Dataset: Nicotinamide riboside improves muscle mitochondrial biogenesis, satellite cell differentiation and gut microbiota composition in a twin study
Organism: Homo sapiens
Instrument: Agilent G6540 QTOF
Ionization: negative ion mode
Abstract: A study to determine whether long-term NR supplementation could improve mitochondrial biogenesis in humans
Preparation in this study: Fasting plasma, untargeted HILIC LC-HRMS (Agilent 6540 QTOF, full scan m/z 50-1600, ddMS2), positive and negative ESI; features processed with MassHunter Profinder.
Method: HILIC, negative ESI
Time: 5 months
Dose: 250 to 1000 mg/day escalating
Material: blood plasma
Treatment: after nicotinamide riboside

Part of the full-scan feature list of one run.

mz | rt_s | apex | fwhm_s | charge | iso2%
320.993 | 91 | 8.1e2 | 13 | - | -
548.997 | 92 | 1.1e3 | 17 | - | -
865.002 | 92 | 1.0e3 | 15 | - | -
707.001 | 92 | 9.7e2 | 62 | - | -
619.005 | 92 | 8.6e2 | 8 | - | -
744.998 | 92 | 8.6e2 | 5 | - | -
416.999 | 92 | 1.2e3 | 6 | - | -
488.993 | 92 | 1.1e3 | 33 | - | -
647.004 | 92 | 1.1e3 | 10 | - | -
643.001 | 92 | 1.0e3 | 37 | - | -
537.000 | 92 | 1.0e3 | 39 | - | -
702.999 | 92 | 9.5e2 | 15 | - | -
546.996 | 92 | 8.9e2 | 7 | - | -
635.005 | 92 | 8.8e2 | 6 | - | -
461.001 | 92 | 8.6e2 | 11 | - | -
572.998 | 93 | 1.1e3 | 11 | - | -
428.992 | 93 | 1.0e3 | 10 | - | -
602.996 | 93 | 9.8e2 | 39 | - | -
580.996 | 93 | 9.5e2 | 21 | - | -
589.001 | 93 | 9.3e2 | 9 | - | -
292.991 | 93 | 9.1e2 | 13 | - | -
652.992 | 93 | 8.6e2 | 10 | - | -
887.001 | 93 | 8.6e2 | 12 | - | -
280.987 | 93 | 8.1e2 | 9 | - | -
344.987 | 93 | 1.2e3 | 19 | - | -
725.001 | 93 | 9.0e2 | 39 | - | -
735.002 | 93 | 8.7e2 | 53 | - | -
628.998 | 93 | 8.7e2 | 14 | - | -
226.995 | 94 | 1.2e3 | 16 | - | -
322.994 | 94 | 1.2e3 | 21 | - | -
333.000 | 94 | 1.2e3 | 11 | - | -
468.993 | 94 | 1.0e3 | 4 | - | -
796.995 | 94 | 9.6e2 | 5 | - | -
260.997 | 94 | 8.4e2 | 24 | - | -
612.995 | 94 | 8.3e2 | 10 | - | -
793.004 | 94 | 8.2e2 | 25 | - | -
352.992 | 95 | 1.0e3 | 15 | - | -
382.999 | 95 | 1.0e3 | 6 | - | -
373.002 | 95 | 9.8e2 | 7 | - | -
447.001 | 95 | 9.7e2 | 7 | - | -
